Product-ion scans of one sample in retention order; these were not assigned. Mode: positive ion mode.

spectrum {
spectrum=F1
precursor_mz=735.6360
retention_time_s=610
#Peak m/z, Rel. Int.
59.0624, 13
184.0746, 9
735.6350, 100
}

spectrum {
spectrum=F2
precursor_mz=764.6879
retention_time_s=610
#Peak m/z, Rel. Int.
88.1139, 21
102.1272, 21
400.9914, 2
493.4074, 4
579.5269, 9
579.5535, 6
691.4540, 4
747.6838, 7
764.6892, 100
}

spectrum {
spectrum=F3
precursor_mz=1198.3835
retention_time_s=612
#Peak m/z, Rel. Int.
88.1125, 25
1053.8773, 4
1078.7935, 7
1198.3871, 100
}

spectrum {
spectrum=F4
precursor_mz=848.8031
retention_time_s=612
#Peak m/z, Rel. Int.
547.4736, 6
548.4744, 20
549.4814, 41
550.4902, 71
551.4935, 81
552.5109, 8
553.5081, 7
573.4886, 23
574.4904, 76
575.4938, 100
576.5041, 54
577.5085, 62
601.5175, 5
602.5211, 20
603.5220, 28
813.7258, 7
831.7302, 26
}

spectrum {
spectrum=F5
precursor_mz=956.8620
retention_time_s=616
#Peak m/z, Rel. Int.
102.1284, 27
291.2334, 4
631.5266, 7
655.4891, 4
939.7585, 58
956.8602, 100
}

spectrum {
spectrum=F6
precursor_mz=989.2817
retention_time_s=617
#Peak m/z, Rel. Int.
207.0385, 4
223.0609, 10
267.0008, 13
281.0500, 21
299.0579, 4
325.0046, 4
341.0247, 8
355.0702, 60
371.1014, 44
429.0833, 26
445.1262, 29
503.1018, 15
519.1282, 5
601.5068, 3
903.7002, 7
903.7391, 38
944.7281, 18
989.2847, 100
}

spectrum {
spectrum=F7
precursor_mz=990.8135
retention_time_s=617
#Peak m/z, Rel. Int.
223.0633, 23
281.0523, 27
341.0225, 36
355.0667, 100
356.0756, 49
371.1014, 88
429.0787, 35
445.1243, 49
446.1254, 23
503.1089, 26
905.7292, 24
905.7480, 22
905.7834, 24
930.6385, 37
930.6805, 27
930.7073, 20
954.7299, 40
973.6392, 20
}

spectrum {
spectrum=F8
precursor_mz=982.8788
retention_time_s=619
#Peak m/z, Rel. Int.
100.1149, 3
102.1274, 21
291.2322, 6
599.4993, 7
601.5280, 8
655.5275, 5
657.5508, 2
901.4692, 3
929.6738, 6
965.7300, 55
965.7714, 13
965.7998, 3
982.8720, 100
}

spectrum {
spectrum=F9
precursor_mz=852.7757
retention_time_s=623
#Peak m/z, Rel. Int.
239.2390, 2
549.4886, 9
551.4966, 15
552.4995, 6
553.5048, 8
554.5067, 5
555.5096, 3
575.4985, 18
576.5025, 6
577.5053, 22
578.5126, 18
579.5129, 18
580.5444, 2
606.5344, 2
817.6606, 6
835.6979, 2
848.7704, 2
852.7823, 100
}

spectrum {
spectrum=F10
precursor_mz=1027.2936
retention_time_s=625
#Peak m/z, Rel. Int.
223.0621, 5
281.0475, 9
343.0132, 10
355.0644, 46
356.0770, 18
371.0979, 11
371.1212, 6
372.1030, 11
429.0868, 21
430.0935, 12
445.1242, 18
519.1428, 22
853.6979, 5
853.7252, 27
853.7487, 32
854.7233, 5
881.7333, 10
1027.2969, 100
}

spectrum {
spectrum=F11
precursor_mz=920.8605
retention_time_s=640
#Peak m/z, Rel. Int.
59.0635, 1
88.1133, 15
603.3992, 1
860.5904, 3
903.7440, 2
917.9084, 2
920.8572, 100
}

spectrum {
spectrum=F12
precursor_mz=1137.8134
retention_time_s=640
#Peak m/z, Rel. Int.
223.0593, 2
267.0012, 2
281.0505, 3
297.0786, 2
299.0611, 2
341.0168, 5
355.0726, 16
356.0716, 3
371.0996, 18
372.1031, 4
415.0451, 2
429.0853, 10
430.0940, 2
445.1174, 9
446.1220, 4
503.0934, 2
882.7527, 3
1137.8301, 100
}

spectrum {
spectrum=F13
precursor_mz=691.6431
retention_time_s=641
#Peak m/z, Rel. Int.
369.3513, 81
370.3545, 100
}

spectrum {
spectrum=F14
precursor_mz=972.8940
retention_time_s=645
#Peak m/z, Rel. Int.
88.1131, 11
623.2852, 2
640.5987, 1
641.2838, 1
641.3026, 1
645.5448, 1
793.5640, 1
847.5306, 4
847.5623, 3
865.5481, 5
865.5919, 1
886.5784, 2
907.6207, 1
907.6590, 4
937.6934, 4
972.8875, 100
}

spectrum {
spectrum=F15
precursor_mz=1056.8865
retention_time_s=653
#Peak m/z, Rel. Int.
149.0279, 6
279.1594, 6
355.0601, 4
391.2832, 100
408.3123, 14
445.1230, 6
666.6178, 5
673.5836, 17
}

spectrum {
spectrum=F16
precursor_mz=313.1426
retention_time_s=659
#Peak m/z, Rel. Int.
91.0554, 62
107.0478, 5
149.0218, 100
205.0877, 18
}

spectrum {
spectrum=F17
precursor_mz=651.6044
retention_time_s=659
#Peak m/z, Rel. Int.
88.1133, 3
95.0834, 1
135.1163, 3
175.1506, 2
193.1931, 2
279.2254, 3
349.3246, 2
363.3337, 19
369.3521, 25
554.4716, 6
651.6011, 100
}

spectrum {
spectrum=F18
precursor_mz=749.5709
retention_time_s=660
#Peak m/z, Rel. Int.
321.1997, 5
321.2174, 9
369.3500, 42
381.2238, 5
749.5703, 100
}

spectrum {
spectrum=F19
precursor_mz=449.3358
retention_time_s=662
#Peak m/z, Rel. Int.
59.0628, 100
449.3365, 79
}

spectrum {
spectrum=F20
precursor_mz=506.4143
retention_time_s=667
#Peak m/z, Rel. Int.
88.1144, 23
102.1262, 5
116.1444, 100
}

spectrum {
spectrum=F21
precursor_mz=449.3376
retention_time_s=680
#Peak m/z, Rel. Int.
59.0625, 66
102.1293, 4
368.3384, 3
388.9651, 3
389.0542, 3
449.3430, 100
}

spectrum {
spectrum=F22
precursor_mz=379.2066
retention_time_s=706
#Peak m/z, Rel. Int.
149.0229, 65
196.9422, 11
214.9531, 100
232.9638, 27
256.9649, 48
256.9995, 11
258.9538, 43
258.9681, 17
258.9957, 12
274.9802, 15
275.0141, 13
276.9801, 10
300.8786, 11
300.8860, 16
318.9450, 8
318.9740, 22
319.0047, 16
379.2104, 31
}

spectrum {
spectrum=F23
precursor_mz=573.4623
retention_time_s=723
#Peak m/z, Rel. Int.
59.0624, 26
88.1149, 3
182.1920, 3
413.2719, 3
415.2683, 3
453.1721, 1
453.1860, 5
513.1459, 4
513.1666, 3
513.1938, 4
513.2194, 4
513.2705, 1
573.4628, 100
}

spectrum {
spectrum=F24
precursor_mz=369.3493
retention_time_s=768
#Peak m/z, Rel. Int.
147.1152, 5
161.1305, 10
164.9540, 22
182.9653, 9
192.9600, 7
249.0387, 4
266.9792, 100
311.1250, 6
327.0805, 4
369.3511, 96
}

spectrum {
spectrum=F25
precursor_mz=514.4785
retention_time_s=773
#Peak m/z, Rel. Int.
88.1135, 98
102.1320, 9
240.9497, 4
514.4792, 100
}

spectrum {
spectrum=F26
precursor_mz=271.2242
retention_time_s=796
#Peak m/z, Rel. Int.
88.1119, 28
119.0888, 5
127.9575, 75
128.9549, 20
144.9821, 5
166.9519, 42
168.9457, 28
169.9662, 95
184.9694, 23
187.9743, 18
210.9901, 100
211.0952, 12
226.9891, 6
229.0029, 20
230.0228, 7
253.2114, 72
253.2222, 14
}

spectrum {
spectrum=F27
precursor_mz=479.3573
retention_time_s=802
#Peak m/z, Rel. Int.
88.1131, 100
89.1163, 23
}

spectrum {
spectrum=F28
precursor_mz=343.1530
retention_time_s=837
#Peak m/z, Rel. Int.
80.9499, 9
88.1126, 15
102.1265, 6
105.0337, 24
163.0748, 100
181.0141, 5
196.9233, 6
238.9706, 26
238.9976, 8
240.2318, 61
261.1100, 18
264.9533, 10
282.9315, 6
282.9518, 4
282.9698, 18
326.0002, 7
326.3073, 7
343.1508, 51
}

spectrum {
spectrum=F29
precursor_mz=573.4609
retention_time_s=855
#Peak m/z, Rel. Int.
59.0631, 25
88.1133, 3
182.1855, 3
183.1943, 2
413.2682, 4
415.2762, 9
453.1891, 2
513.1609, 3
513.1747, 1
513.2034, 4
513.2200, 4
573.4607, 100
}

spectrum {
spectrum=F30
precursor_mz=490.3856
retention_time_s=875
#Peak m/z, Rel. Int.
88.1154, 6
100.1122, 42
102.1298, 8
371.2409, 100
385.9476, 8
490.3871, 67
}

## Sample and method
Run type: pooled QC
Project: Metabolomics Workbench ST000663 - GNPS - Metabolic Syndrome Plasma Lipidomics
